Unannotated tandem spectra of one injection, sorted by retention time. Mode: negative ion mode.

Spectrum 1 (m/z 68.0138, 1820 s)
mz;height (%)
68.0138;100
50.0030;58
65.9981;3

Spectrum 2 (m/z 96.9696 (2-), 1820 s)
mz;height (%)
78.9588;100
96.9696;22

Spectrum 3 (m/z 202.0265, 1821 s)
mz;height (%)
59.0133;100
60.0166;12
202.0272;7
158.0363;6

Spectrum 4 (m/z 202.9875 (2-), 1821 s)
mz;height (%)
59.0133;100
174.9926;22
160.9769;7
159.0336;6
61.0176;3

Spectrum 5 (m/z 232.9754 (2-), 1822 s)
mz;height (%)
59.0133;100
75.0085;9
188.9859;7
190.9877;4
172.9770;4

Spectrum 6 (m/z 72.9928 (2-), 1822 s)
mz;height (%)
72.9928;100
87.2912;1
84.6671;1
79.2164;1
87.5482;1
68.5288;1
65.1358;1
80.3604;1
65.1376;1
64.0162;1
59.4464;1
54.4057;1

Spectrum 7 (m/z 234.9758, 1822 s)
mz;height (%)
59.0133;100
131.9728;9
175.9627;8

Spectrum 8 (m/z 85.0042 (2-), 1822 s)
mz;height (%)
85.0042;100
57.9929;8
72.4051;1
94.5072;1
64.5362;1
73.6650;1
68.6901;1
63.1626;1
82.5623;1
51.8876;1
73.8521;1
58.9883;1
69.6255;1
71.1703;1
50.1397;1
59.4501;1
56.3451;1
53.1421;1

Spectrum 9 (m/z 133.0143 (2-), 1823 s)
mz;height (%)
115.0038;100
71.0135;41
133.0144;40
72.9928;12
59.0133;9
89.0244;6

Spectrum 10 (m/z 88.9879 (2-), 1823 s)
mz;height (%)
59.0133;100
60.9926;62
88.9879;38
80.8050;6
95.2855;6
101.4739;6
52.3703;5
106.5691;5
95.7643;5
99.0581;5
58.4660;5
105.2704;5
106.2857;5
78.2871;5
66.8280;5
57.7968;4

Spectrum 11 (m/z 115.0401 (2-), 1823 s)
mz;height (%)
71.0499;100
115.0402;55
59.0133;23
97.0297;12
71.0134;11

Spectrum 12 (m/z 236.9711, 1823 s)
mz;height (%)
194.9819;100
59.0133;93
176.9714;18
78.9588;13
133.9683;7
177.9579;5

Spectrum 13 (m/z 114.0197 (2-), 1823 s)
mz;height (%)
96.0091;100
114.0196;39
72.9928;19
52.0186;7
72.0088;7
69.9874;4
125.2908;4
68.6353;4
58.1909;4
96.9939;4
82.5293;4
108.2657;4
107.0799;4
72.0671;3
60.0237;3
58.2362;3
57.4215;3

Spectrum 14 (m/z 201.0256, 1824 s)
mz;height (%)
59.0133;100
201.0257;8
157.0358;8
159.0151;3
125.0973;3

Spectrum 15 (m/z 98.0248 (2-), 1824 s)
mz;height (%)
98.0248;100
50.2122;1
77.4432;1
91.6318;1
51.2144;1
74.2544;1
95.2445;1
52.7124;1
64.0581;1
52.0219;1
53.0502;1
57.1659;1
56.4963;1

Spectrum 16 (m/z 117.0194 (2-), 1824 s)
mz;height (%)
73.0292;100
117.0194;29
99.0088;9

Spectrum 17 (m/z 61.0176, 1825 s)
mz;height (%)
61.0176;100
60.9881;7
60.9926;3

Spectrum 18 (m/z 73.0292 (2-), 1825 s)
mz;height (%)
73.0292;100
59.9244;1
88.2619;1
60.1122;1
50.3082;1
51.6083;1

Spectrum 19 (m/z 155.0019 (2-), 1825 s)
mz;height (%)
59.0133;100
91.6329;69
113.0610;67
105.1777;51
137.0609;49
95.0502;49
65.3858;47
111.8514;44
111.5745;42
141.7702;41
101.8561;40
93.2805;40
119.9072;38
80.3908;37
122.4363;37
132.1278;37
119.1117;37
139.5431;35

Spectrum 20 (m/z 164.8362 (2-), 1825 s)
mz;height (%)
164.8363;100
93.0346;1
149.0101;1
183.1947;1
121.0660;1
77.4824;1
114.3210;1
59.0421;1
153.9380;1
144.5013;1
130.3606;1
131.2901;1
56.3666;1
103.0133;1
75.8986;1
128.2546;1
98.8364;1
94.8894;1

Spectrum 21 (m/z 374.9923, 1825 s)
mz;height (%)
217.0032;100
59.0133;59
174.9927;36

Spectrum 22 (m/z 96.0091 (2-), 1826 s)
mz;height (%)
96.0091;100
52.0186;27
77.9693;23
78.9587;7
68.0138;6
63.0472;6
88.4184;5
88.1008;5
103.1860;5
80.1476;5
62.2967;5
61.6057;5
70.1363;5
64.4704;5
52.0071;4
64.3322;4
74.3832;4
51.7909;4

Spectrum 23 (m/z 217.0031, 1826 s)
mz;height (%)
59.0133;100
174.9927;45
217.0032;9

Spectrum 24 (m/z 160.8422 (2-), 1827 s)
mz;height (%)
160.8423;100
160.8928;2

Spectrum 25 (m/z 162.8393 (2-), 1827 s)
mz;height (%)
162.8393;100
119.0504;2

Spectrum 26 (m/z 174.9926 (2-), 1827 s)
mz;height (%)
59.0133;100
132.9821;38
78.9587;25
174.9927;16
156.9446;7

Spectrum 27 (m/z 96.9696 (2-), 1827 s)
mz;height (%)
78.9588;100
96.9697;23

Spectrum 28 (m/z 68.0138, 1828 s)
mz;height (%)
68.0138;100
50.0030;55
65.9981;3

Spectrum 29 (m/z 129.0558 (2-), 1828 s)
mz;height (%)
129.0559;100
59.0133;60
57.0341;34
85.0658;31
111.0452;29
85.0293;15
83.0501;7
123.3281;4
138.5764;4
78.6324;4
102.6901;4
64.8266;3
66.5106;3
59.2490;3
58.2185;3
68.7862;3
71.0134;3
72.0768;3

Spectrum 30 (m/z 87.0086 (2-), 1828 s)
mz;height (%)
87.0086;100
54.6623;10
100.3179;9
70.1570;9
53.5368;9
67.5104;8
103.4817;8
80.5691;8
84.4076;8
72.4512;8
79.5721;8
80.8768;8
72.3583;7
53.8779;7
77.9891;7
53.6209;6

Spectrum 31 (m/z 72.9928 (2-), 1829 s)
mz;height (%)
72.9928;100
60.3980;1
75.6402;1
82.7334;1
82.3867;1
58.7214;1
51.1207;1
56.1439;1
51.3624;1
53.0251;1

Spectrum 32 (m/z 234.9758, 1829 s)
mz;height (%)
59.0133;100
175.9628;8
131.9728;8

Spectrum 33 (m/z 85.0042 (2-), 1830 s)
mz;height (%)
85.0042;100
57.9929;9
80.2912;1
77.1957;1
97.7969;1
58.2562;1
78.4752;1
88.2855;1
63.7480;1
55.1180;1
53.7731;1
63.8355;1

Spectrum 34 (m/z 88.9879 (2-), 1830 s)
mz;height (%)
59.0133;100
60.9926;42
88.9879;27
71.0134;6
105.5800;5
92.3993;5
56.2832;4
83.2756;4
53.7829;4
62.6732;4
55.6056;4
50.2819;3

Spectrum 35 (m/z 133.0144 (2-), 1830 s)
mz;height (%)
115.0038;100
133.0144;47
71.0135;42
72.9928;10
59.0133;8
89.0244;7

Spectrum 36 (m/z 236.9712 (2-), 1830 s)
mz;height (%)
194.9819;100
59.0133;100
176.9713;21
78.9588;13
133.9682;8
177.9583;7

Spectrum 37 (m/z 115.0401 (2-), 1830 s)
mz;height (%)
71.0499;100
115.0402;60
97.0295;14
71.0135;13
59.0133;12
73.0404;9

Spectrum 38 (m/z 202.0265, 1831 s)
mz;height (%)
59.0133;100
60.0167;14
202.0267;6
158.0372;6

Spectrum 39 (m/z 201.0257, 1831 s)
mz;height (%)
59.0133;100
157.0358;9
201.0258;9
159.0151;4
125.0973;4

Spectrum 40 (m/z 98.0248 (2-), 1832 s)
mz;height (%)
98.0248;100
92.6455;1
99.9277;1
56.7227;1
91.6325;1
76.3095;1
111.6396;1
60.4511;1
75.9744;1
107.1267;1
59.5508;1
103.8113;1
57.4403;1
67.2666;1

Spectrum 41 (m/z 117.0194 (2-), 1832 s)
mz;height (%)
73.0292;100
117.0195;28
99.0088;10

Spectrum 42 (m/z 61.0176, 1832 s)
mz;height (%)
61.0176;100
60.9881;8
60.9926;4

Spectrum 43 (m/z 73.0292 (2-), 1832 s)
mz;height (%)
73.0292;100
75.8690;1
63.5227;1
70.9367;1
50.0618;1
65.9613;1
55.5351;1
54.2971;1
60.4645;1

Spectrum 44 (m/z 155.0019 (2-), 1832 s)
mz;height (%)
59.0133;100
91.6322;78
115.5614;70
126.3691;61
141.6163;61
79.7261;61
97.8452;57
67.9044;56
50.8520;56
68.7949;55
61.6397;53
87.6595;51
57.2673;50
57.0284;49
66.1806;49

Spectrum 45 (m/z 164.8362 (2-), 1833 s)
mz;height (%)
164.8363;100
121.0294;1
121.0659;1
95.9678;1
159.8956;1
93.0346;1
67.1799;1
70.4041;1
95.5582;1
85.1879;1
54.0147;1
60.7332;1
50.8038;1

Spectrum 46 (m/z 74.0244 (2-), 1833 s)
mz;height (%)
74.0244;100
57.9929;65
58.0055;10
83.0002;4
60.1232;4
89.5866;4
80.2523;4
82.6726;4
78.2882;4
89.7033;4
71.9138;3
71.4402;3
84.4648;3
55.5681;3

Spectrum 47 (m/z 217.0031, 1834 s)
mz;height (%)
59.0133;100
174.9927;42
217.0032;9

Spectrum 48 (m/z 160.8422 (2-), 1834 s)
mz;height (%)
160.8423;100
73.0291;1
59.0133;1

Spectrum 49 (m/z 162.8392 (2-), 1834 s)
mz;height (%)
162.8394;100
119.0503;1

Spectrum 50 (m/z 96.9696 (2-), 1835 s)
mz;height (%)
78.9588;100
96.9696;21

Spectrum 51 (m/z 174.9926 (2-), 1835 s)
mz;height (%)
59.0133;100
132.9821;40
78.9588;32
174.9927;16
156.9446;6

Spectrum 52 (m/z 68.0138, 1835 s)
mz;height (%)
68.0138;100
50.0030;59
65.9981;2

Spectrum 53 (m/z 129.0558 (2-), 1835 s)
mz;height (%)
129.0558;100
59.0133;61
111.0453;35
57.0340;28
85.0656;24
85.0293;19
83.0500;8
134.5516;5
79.0180;4
73.0291;4
148.8385;4
91.7000;4
68.9977;4
112.9886;3
58.2660;3
149.4526;3
124.6820;3
65.0122;3

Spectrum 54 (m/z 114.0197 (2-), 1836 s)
mz;height (%)
96.0091;100
114.0198;22
72.9928;19
72.0087;17
52.0186;8
91.6334;5
100.5225;4
115.5814;4
69.9373;4
125.8741;4
84.0541;4
69.2594;4
52.8982;3
59.0133;3
80.2309;3
57.7296;3
79.0775;3

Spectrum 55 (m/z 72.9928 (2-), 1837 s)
mz;height (%)
72.9928;100
55.3779;1
71.2587;1
58.9710;1
78.6593;1
67.1661;1
77.7242;1
60.4664;1
64.6268;1
50.7782;1
52.6364;1
56.4897;1
52.3063;1

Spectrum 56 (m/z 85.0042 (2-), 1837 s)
mz;height (%)
85.0042;100
57.9929;13
95.5427;1
101.9845;1
64.9245;1
57.2381;1
55.7759;1
53.0619;1

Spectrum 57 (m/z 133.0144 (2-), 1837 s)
mz;height (%)
115.0038;100
133.0144;41
71.0135;40
72.9928;10
59.0133;7
89.0243;5

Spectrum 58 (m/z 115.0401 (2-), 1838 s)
mz;height (%)
71.0499;100
115.0402;63
59.0133;19
71.0135;17
97.0296;11
73.0404;10

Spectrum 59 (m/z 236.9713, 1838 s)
mz;height (%)
59.0133;100
194.9819;94
176.9713;19
78.9588;14
133.9683;10
177.9583;7

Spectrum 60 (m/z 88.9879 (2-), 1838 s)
mz;height (%)
59.0133;100
60.9926;54
88.9879;28
69.6975;6
54.7316;5
103.4137;5
105.0873;4
59.2536;4
79.3705;4
57.8019;4
64.0989;4
68.4074;4
55.2324;4
62.6154;4

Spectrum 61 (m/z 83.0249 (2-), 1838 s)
mz;height (%)
83.0248;100
65.0140;10
81.0344;7
68.0012;6
76.4764;5
104.1325;5
50.6864;5
88.4314;5
90.5380;5
70.6575;5
73.0205;5
50.4937;4
64.4778;4

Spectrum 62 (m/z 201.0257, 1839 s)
mz;height (%)
59.0133;100
201.0257;8
157.0358;8
159.0152;4

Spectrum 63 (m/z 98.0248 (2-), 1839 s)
mz;height (%)
98.0248;100
101.0766;1
71.0135;1
87.6049;1
86.6296;1
104.0388;1
54.8575;1
61.3640;1
68.0946;1
60.1999;1
106.9592;1
69.9228;1
61.7495;1

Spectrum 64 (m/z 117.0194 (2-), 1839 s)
mz;height (%)
73.0292;100
117.0195;29
99.0089;10

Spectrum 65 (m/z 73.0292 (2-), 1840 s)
mz;height (%)
73.0292;100
69.2944;1
83.0174;1
67.3797;1
85.8596;1
57.2307;1
88.5959;1
68.3336;1

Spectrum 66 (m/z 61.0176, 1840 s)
mz;height (%)
61.0176;100
60.9881;9
60.9926;4

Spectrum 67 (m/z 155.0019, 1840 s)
mz;height (%)
113.0608;100
59.0133;90
109.0660;85
95.0500;80
84.0455;61
74.9868;60
52.0129;51

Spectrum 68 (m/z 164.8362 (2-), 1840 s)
mz;height (%)
164.8363;100
93.0344;1
175.7679;1
113.5185;1
106.1395;1
122.6468;1
61.9778;1
79.3216;1
50.8250;1
69.9206;1

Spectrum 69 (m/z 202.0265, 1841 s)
mz;height (%)
59.0133;100
60.0167;13
202.0273;7
158.0364;7
160.0160;4

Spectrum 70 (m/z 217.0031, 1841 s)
mz;height (%)
59.0133;100
174.9927;42
217.0032;10

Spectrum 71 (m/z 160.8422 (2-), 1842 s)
mz;height (%)
160.8423;100
59.0133;1

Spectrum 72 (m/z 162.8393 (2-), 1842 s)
mz;height (%)
162.8394;100
119.0504;2

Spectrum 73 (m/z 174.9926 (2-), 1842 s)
mz;height (%)
59.0133;100
132.9821;42
78.9588;30
174.9926;17
156.9444;6

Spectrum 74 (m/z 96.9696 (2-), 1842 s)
mz;height (%)
78.9588;100
96.9697;22

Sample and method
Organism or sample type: Mus musculus
Acquired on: Thermo Exactive Plus Orbitrap
Material: bone marrow-derived macrophages
Genotype: wild type
Time: 9 h
Method: HILIC, negative mode
Treatment: LPS
Sample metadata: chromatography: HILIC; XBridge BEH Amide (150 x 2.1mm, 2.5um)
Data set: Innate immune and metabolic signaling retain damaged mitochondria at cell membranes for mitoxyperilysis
